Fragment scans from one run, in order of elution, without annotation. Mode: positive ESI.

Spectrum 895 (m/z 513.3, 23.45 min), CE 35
Top (>70%): 496.4 | High (30-70%): 175.2,268.1,311.2,339.1,495.4 | Mid (10-30%): 356.2,453.4,479.3 | Low (<10%): 155.0

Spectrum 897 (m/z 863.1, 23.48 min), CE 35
Top (>70%): 652.0 | High (30-70%): 440.5,651.1,792.6,844.9 | Mid (10-30%): 441.3,443.2,844.1,845.7,846.5

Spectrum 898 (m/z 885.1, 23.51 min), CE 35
Top (>70%): 513.4 | Mid (10-30%): 464.0,465.2 | Low (<10%): 445.1,462.2,708.3,865.0,866.3,867.3,868.4

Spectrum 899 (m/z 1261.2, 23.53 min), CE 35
Top (>70%): 1158.6,1159.2 | High (30-70%): 1019.3,1020.2,1121.1 | Mid (10-30%): 805.5,839.5,1150.1,1159.9 | Low (<10%): 1171.1

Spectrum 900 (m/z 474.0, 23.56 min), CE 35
Top (>70%): 458.1 | High (30-70%): 457.3 | Mid (10-30%): 266.0,296.0,298.0 | Low (<10%): 263.9,297.0,430.9,439.1,456.4

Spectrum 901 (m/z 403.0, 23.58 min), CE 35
Top (>70%): 210.0 | Low (<10%): 178.1,211.1,385.1,386.1,387.1

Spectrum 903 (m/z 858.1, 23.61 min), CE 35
Top (>70%): 787.9 | High (30-70%): 839.5,840.5 | Mid (10-30%): 513.5,708.3,783.3,784.2,788.7,814.6,841.5

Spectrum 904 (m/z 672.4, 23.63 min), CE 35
Top (>70%): 628.5 | High (30-70%): 255.2,654.5 | Mid (10-30%): 272.2,655.5 | Low (<10%): 270.3,385.4,593.4,637.5,642.6

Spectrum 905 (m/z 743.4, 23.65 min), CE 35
Top (>70%): 725.6 | High (30-70%): 699.6 | Mid (10-30%): 255.2,272.2,320.4,337.1,436.2,454.3,726.6 | Low (<10%): 713.5

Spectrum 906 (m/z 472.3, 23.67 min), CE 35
Top (>70%): 255.2 | High (30-70%): 272.2 | Mid (10-30%): 175.1,212.1,254.4,442.4,454.4 | Low (<10%): 140.0,158.1,455.4

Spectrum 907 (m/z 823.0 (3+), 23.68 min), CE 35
Top (>70%): 730.6 | Mid (10-30%): 867.7,911.2,946.7,1095.3 | Low (<10%): 647.4,724.7,805.5,832.0,982.3

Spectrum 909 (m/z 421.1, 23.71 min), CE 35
Top (>70%): 210.1 | Mid (10-30%): 404.1 | Low (<10%): 403.0

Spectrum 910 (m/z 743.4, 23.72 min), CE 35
Top (>70%): 725.5 | High (30-70%): 699.5 | Mid (10-30%): 255.1,272.2,320.2,337.1,436.2,454.3,713.5,726.6

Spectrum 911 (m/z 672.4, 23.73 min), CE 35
Top (>70%): 628.5 | High (30-70%): 255.2,654.5 | Mid (10-30%): 272.2,655.5 | Low (<10%): 270.1,472.4,593.4,637.4,642.5

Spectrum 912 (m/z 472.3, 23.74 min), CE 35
Top (>70%): 255.2 | High (30-70%): 272.2 | Mid (10-30%): 175.2,212.1,254.4,442.4,454.3 | Low (<10%): 140.1,158.0,455.3

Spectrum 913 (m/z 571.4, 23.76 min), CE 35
Top (>70%): 255.2,553.5 | Mid (10-30%): 212.1,272.2,354.3,368.3,541.5,554.5 | Low (<10%): 254.3,385.3

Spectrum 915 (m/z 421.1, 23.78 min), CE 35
Top (>70%): 210.0 | Mid (10-30%): 404.1 | Low (<10%): 178.1,403.2

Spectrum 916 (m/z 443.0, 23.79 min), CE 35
Top (>70%): 266.0 | High (30-70%): 200.0,426.0 | Mid (10-30%): 265.0,323.1,336.2 | Low (<10%): 156.1,178.1,232.0,234.1

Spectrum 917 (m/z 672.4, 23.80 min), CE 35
Top (>70%): 628.6 | High (30-70%): 255.1,654.5 | Mid (10-30%): 272.1,655.7 | Low (<10%): 270.1,472.4,593.4,637.5,642.5

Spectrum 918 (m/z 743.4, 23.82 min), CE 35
Top (>70%): 725.5 | High (30-70%): 699.6 | Mid (10-30%): 255.2,272.2,320.1,337.1,436.2,454.3,726.6 | Low (<10%): 713.5

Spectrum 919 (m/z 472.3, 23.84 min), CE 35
Top (>70%): 255.1 | High (30-70%): 272.2 | Mid (10-30%): 175.1,212.1,254.3,442.4,454.3 | Low (<10%): 140.0,158.1,455.3

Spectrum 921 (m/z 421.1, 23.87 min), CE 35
Top (>70%): 210.0 | Mid (10-30%): 404.1 | Low (<10%): 403.1

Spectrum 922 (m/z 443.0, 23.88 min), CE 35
Top (>70%): 266.0 | High (30-70%): 200.1,426.1 | Mid (10-30%): 265.1,323.1,336.1 | Low (<10%): 156.1,232.0,234.0,425.1

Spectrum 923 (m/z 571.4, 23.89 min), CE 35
Top (>70%): 255.1,553.4 | Mid (10-30%): 212.0,272.2,354.2,368.2,541.5,554.4 | Low (<10%): 385.3,535.4

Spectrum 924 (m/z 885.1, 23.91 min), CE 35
Top (>70%): 513.4 | High (30-70%): 770.2,844.4,855.1 | Mid (10-30%): 464.2,465.2,805.6,854.5,866.5,867.5

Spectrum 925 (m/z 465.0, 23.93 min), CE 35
Top (>70%): 445.1 | Mid (10-30%): 447.0 | Low (<10%): 448.0

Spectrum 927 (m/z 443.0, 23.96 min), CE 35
Top (>70%): 266.0 | High (30-70%): 200.0,426.2 | Mid (10-30%): 265.0,323.1,336.1,425.5 | Low (<10%): 156.1,178.1,232.1

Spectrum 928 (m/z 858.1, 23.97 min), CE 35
Top (>70%): 787.9,839.6 | High (30-70%): 813.6,840.7 | Mid (10-30%): 454.3,455.3,513.4,765.6,814.7,830.5

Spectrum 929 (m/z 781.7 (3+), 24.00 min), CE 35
Top (>70%): 689.3 | Mid (10-30%): 770.2,849.2,1033.3 | Low (<10%): 683.3,805.5,806.2,884.5,885.3,920.2

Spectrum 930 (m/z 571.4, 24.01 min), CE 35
Top (>70%): 255.1,553.4 | Mid (10-30%): 212.1,272.2,354.2,368.3,541.5,554.4 | Low (<10%): 454.4,535.4

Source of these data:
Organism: Homo sapiens
Acquired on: Thermo LTQ XL
Study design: In-gel proteomic characterization of pooled exercise-induced sweat to deepen coverage of the sweat protein content. Pooled sweat was separated on two SDS-PAGE gels with different loading (peptide-based vs protein-based), and gel slices were analysed.
Material: sweat
Fraction: gel slice L
Method: gel loaded with 2ug_Protein
Treatment: exercise on treadmill
Sample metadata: chromatography: Reversed phase; Easy-Spray PepMap 50µm x 150µm, 100Å, 2µm
Study: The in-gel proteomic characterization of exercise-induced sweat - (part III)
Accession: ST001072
